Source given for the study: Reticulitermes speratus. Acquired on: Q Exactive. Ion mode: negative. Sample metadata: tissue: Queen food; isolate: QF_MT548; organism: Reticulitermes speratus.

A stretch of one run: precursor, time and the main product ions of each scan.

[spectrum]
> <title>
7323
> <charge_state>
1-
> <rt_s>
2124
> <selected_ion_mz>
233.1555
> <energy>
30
85.946: 1
96.959: 1
100.925: 1
101.924: 3
103.919: 1
116.920: 2
117.918: 1
117.928: 1
121.029: 1
148.950: 1
174.849: 1
233.155: 100

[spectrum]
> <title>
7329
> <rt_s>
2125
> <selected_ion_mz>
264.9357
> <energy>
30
61.984: 3
96.959: 4
112.985: 100
125.922: 3

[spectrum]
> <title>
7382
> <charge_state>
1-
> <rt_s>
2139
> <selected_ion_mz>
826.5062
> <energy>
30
72.039: 7
99.017: 8
227.089: 8
281.249: 100
282.252: 13
444.907: 10
494.082: 9
583.353: 9
621.635: 9
637.617: 9
742.538: 17
803.653: 9

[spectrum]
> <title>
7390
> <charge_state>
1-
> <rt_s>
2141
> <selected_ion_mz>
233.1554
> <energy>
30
84.875: 1
96.959: 1
100.925: 1
101.923: 2
116.920: 1
208.842: 1
233.155: 100

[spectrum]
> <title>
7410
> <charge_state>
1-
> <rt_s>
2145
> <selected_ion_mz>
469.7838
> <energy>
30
74.346: 32
83.369: 31
85.851: 31
88.409: 31
90.727: 31
91.573: 100
91.579: 65
95.934: 32
112.985: 51
121.782: 30
287.447: 39
303.571: 34
464.144: 41

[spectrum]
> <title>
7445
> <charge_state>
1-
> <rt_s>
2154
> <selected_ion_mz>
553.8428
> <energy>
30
56.012: 33
56.076: 30
112.985: 100
451.441: 46

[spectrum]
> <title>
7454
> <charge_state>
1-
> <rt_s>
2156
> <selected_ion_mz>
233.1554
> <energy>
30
99.924: 1
101.924: 1
115.919: 1
116.920: 1
148.951: 2
233.155: 100

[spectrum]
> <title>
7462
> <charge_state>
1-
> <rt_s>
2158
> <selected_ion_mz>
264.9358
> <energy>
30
61.987: 2
96.959: 4
112.985: 100
113.989: 2
219.757: 2

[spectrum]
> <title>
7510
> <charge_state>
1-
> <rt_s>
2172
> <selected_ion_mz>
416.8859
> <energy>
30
112.985: 100
180.900: 6
180.973: 6
226.285: 5
246.241: 4
254.276: 5
268.166: 4
287.094: 5
298.062: 5

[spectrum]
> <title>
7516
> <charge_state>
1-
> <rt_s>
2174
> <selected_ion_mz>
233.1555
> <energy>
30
96.958: 2
100.925: 1
101.923: 2
116.920: 1
148.951: 1
192.008: 1
209.185: 1
219.923: 1
233.155: 100

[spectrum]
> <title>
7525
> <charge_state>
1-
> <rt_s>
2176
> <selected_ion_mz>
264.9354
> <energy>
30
61.987: 3
96.959: 3
112.985: 100
245.295: 2

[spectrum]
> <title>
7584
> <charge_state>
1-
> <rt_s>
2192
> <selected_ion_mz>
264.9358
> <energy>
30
61.987: 3
96.959: 3
112.985: 100
136.050: 3

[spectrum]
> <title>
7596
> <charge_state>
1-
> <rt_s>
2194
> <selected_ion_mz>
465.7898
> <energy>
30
54.053: 65
61.987: 82
64.906: 59
115.920: 78
128.958: 93
146.939: 100
190.928: 100
194.119: 74
199.018: 91
232.291: 84
256.100: 72
317.257: 78

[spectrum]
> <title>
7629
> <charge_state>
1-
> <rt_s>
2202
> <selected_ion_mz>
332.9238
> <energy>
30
61.988: 3
112.985: 100
113.091: 3
136.909: 4
180.973: 4
231.760: 4

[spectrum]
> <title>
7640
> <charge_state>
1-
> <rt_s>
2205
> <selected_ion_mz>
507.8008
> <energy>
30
84.942: 77
102.956: 98
111.151: 93
162.803: 94
222.261: 100

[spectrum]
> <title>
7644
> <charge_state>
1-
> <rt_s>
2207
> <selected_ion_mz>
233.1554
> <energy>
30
62.886: 1
78.990: 1
96.959: 1
100.925: 2
101.924: 2
116.919: 1
233.155: 100

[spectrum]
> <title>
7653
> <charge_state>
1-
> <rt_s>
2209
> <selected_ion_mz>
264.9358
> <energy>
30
96.959: 3
112.985: 100
113.988: 3
235.932: 3

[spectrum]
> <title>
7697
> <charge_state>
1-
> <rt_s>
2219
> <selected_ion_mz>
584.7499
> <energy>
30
61.969: 22
112.985: 100
147.167: 22
147.179: 26
180.974: 26
182.933: 21
307.676: 22
345.380: 22
496.325: 27

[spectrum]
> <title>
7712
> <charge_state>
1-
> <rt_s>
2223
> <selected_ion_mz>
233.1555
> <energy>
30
100.925: 1
101.923: 2
121.029: 1
148.953: 1
233.155: 100

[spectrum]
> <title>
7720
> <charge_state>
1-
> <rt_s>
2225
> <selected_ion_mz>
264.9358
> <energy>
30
59.054: 2
61.987: 3
96.959: 7
112.985: 100
136.909: 3
148.812: 2

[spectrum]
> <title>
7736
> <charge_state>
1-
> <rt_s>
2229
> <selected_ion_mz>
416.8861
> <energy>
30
79.089: 5
103.996: 4
112.985: 100
129.975: 6
136.909: 8
146.989: 5
161.164: 4
180.973: 8
258.203: 5
313.970: 4

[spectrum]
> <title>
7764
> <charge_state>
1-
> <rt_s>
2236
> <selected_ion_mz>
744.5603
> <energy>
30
78.958: 3
140.011: 2
281.250: 100
282.253: 15
283.265: 32
284.269: 4
744.557: 8

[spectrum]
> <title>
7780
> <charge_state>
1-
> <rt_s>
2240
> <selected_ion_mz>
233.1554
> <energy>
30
96.959: 1
99.924: 1
100.925: 1
101.924: 1
117.927: 1
140.898: 1
144.943: 1
148.951: 1
233.155: 100

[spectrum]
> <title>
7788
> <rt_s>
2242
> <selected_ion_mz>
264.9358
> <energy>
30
85.264: 2
91.575: 7
96.959: 4
110.209: 2
112.985: 100
157.650: 2
220.403: 2
228.058: 3

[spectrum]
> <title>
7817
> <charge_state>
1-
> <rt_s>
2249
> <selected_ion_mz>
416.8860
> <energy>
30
59.948: 3
102.053: 3
112.985: 100
129.975: 5
136.910: 4
315.112: 4
369.269: 4

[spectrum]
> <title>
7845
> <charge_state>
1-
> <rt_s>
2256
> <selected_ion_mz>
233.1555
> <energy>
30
83.049: 1
99.100: 1
99.924: 1
101.924: 2
106.884: 1
115.920: 2
121.029: 1
165.019: 1
197.061: 1
233.155: 100

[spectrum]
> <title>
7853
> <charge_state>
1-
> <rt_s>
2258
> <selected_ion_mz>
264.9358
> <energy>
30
60.315: 3
61.987: 3
85.693: 3
85.698: 3
91.575: 9
96.959: 7
112.985: 100
127.366: 4
173.272: 3
214.705: 4

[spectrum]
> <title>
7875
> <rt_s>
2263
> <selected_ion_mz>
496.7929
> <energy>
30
62.505: 22
68.446: 20
72.632: 23
87.302: 20
88.839: 22
91.574: 100
91.579: 36
225.926: 28
327.435: 26
402.471: 25

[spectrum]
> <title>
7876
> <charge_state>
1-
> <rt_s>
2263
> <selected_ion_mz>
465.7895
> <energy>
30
61.987: 36
128.959: 100
288.348: 42
302.218: 39

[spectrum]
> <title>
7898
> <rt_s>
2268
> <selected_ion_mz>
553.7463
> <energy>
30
50.978: 15
51.397: 14
54.239: 15
64.542: 17
69.300: 17
75.236: 20
75.273: 17
84.506: 17
90.945: 18
91.575: 100
112.985: 45
114.634: 18
198.715: 20
217.612: 20

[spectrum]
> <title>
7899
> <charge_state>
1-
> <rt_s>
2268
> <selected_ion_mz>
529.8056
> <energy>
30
64.001: 76
96.960: 65
119.906: 70
146.938: 100
347.367: 90
368.213: 84

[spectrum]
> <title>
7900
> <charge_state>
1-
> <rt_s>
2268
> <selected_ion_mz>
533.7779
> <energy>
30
61.987: 31
100.125: 31
104.111: 28
112.984: 100
129.974: 34
386.455: 31

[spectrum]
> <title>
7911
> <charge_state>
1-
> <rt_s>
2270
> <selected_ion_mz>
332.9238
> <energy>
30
66.244: 3
67.199: 3
91.573: 5
91.578: 8
112.985: 100
130.169: 3
179.759: 4
246.568: 4
308.231: 4

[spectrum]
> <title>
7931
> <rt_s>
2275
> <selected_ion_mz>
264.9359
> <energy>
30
61.987: 5
66.004: 2
95.130: 2
96.959: 3
112.985: 100
113.988: 2

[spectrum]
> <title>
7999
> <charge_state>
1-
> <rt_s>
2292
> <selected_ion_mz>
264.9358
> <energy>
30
91.571: 3
91.577: 6
92.918: 2
96.959: 2
112.985: 100
116.829: 2
128.629: 2
181.413: 2
183.671: 2

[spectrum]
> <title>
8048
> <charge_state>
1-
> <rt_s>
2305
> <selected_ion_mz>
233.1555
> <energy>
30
58.073: 1
100.925: 1
101.924: 2
116.920: 2
121.029: 1
135.839: 1
148.951: 2
154.030: 1
191.230: 1
233.155: 100

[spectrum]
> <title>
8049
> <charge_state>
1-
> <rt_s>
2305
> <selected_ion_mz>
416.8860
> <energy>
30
101.125: 3
112.985: 100
129.975: 5
136.909: 4
180.974: 6
279.961: 4
290.008: 4
335.278: 4

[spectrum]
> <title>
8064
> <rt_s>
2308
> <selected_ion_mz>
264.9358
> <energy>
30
61.987: 4
96.959: 4
112.985: 100
126.061: 3
182.003: 2

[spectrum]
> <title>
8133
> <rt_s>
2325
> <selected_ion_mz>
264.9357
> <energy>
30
60.974: 2
61.987: 2
96.959: 4
112.985: 100
113.988: 3

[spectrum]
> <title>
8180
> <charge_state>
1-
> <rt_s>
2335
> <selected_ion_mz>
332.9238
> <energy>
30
62.079: 3
83.000: 3
112.985: 100
136.908: 5
180.973: 4
316.714: 4

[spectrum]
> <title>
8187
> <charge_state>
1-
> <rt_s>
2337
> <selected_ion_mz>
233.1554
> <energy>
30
63.973: 1
100.925: 2
101.923: 1
115.920: 1
116.928: 1
117.928: 1
118.061: 1
148.951: 1
233.155: 100

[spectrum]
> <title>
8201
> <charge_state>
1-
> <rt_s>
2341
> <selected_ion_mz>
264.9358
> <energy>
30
61.987: 3
96.959: 4
112.985: 100
119.969: 2
128.959: 2

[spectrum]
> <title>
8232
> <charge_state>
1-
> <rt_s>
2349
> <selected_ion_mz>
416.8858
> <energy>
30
112.985: 100
129.975: 4
180.974: 7
240.220: 4
253.190: 4

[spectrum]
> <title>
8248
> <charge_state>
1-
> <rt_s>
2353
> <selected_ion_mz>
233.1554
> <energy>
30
96.959: 1
99.924: 1
100.925: 1
116.920: 2
134.095: 1
148.951: 1
165.018: 1
170.030: 1
222.235: 1
233.155: 100

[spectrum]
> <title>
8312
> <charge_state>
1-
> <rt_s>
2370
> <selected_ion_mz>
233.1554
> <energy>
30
58.953: 1
70.076: 1
99.924: 1
100.925: 1
115.920: 1
116.920: 1
148.951: 1
233.155: 100

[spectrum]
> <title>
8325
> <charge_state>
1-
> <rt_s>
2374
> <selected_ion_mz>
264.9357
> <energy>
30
61.987: 4
96.959: 4
112.985: 100

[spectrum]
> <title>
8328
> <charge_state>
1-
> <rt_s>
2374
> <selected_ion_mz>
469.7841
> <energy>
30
71.088: 33
112.985: 100
138.038: 37
208.137: 38
265.167: 38
295.268: 46
384.783: 42

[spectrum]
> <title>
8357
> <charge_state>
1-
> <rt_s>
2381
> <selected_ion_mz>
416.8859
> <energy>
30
69.987: 3
94.860: 4
101.111: 4
112.985: 100
113.988: 7
129.974: 5
155.919: 4
180.971: 7
216.159: 4
321.233: 5

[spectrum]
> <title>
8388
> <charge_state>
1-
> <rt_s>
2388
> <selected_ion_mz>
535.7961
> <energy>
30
87.914: 31
106.034: 34
112.985: 100
224.762: 40
403.989: 35
503.110: 46

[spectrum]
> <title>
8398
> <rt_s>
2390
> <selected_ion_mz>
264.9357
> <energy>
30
61.987: 3
82.087: 2
112.985: 100
113.988: 3
129.975: 2
241.264: 2

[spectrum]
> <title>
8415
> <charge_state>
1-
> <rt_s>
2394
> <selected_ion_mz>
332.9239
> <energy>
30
103.919: 4
112.985: 100
136.909: 4
180.973: 6

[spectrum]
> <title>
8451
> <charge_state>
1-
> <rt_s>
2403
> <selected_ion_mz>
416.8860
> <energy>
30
112.985: 100
136.909: 5
180.973: 9
266.850: 5
379.952: 6
412.349: 5

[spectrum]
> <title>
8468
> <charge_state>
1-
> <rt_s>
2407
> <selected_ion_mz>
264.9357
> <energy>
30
50.964: 2
61.987: 3
96.959: 5
112.985: 100
202.150: 2
219.845: 3

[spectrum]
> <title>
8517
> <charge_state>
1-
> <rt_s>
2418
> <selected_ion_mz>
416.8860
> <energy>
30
80.877: 3
112.985: 100
129.975: 3
154.042: 3
163.858: 3
164.949: 3
180.972: 5
180.989: 4

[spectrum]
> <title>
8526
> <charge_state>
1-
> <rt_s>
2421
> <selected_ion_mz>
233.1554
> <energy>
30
50.931: 1
96.959: 1
99.925: 1
101.924: 2
148.951: 1
233.155: 100

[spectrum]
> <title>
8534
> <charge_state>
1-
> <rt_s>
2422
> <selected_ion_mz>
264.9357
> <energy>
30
61.987: 3
96.959: 6
112.985: 100
113.988: 3

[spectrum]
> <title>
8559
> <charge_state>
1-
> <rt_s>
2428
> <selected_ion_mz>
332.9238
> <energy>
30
96.050: 3
112.985: 100
113.988: 3
129.975: 3
180.972: 5
193.148: 3

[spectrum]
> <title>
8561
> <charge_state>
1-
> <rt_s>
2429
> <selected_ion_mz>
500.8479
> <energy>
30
51.778: 5
52.128: 5
91.572: 12
91.578: 20
112.985: 100
114.695: 6
129.975: 8
148.457: 8
390.954: 8

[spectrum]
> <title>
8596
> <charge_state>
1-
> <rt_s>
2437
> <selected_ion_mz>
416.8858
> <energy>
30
93.856: 5
112.985: 100
170.893: 6
180.900: 8
180.973: 11

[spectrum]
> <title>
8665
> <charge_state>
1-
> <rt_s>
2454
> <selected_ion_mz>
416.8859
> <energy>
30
52.936: 4
65.032: 5
70.026: 5
87.053: 5
112.985: 100
129.974: 7
152.976: 5
180.900: 6
180.973: 7
192.086: 5
254.279: 5
285.044: 6
292.690: 7
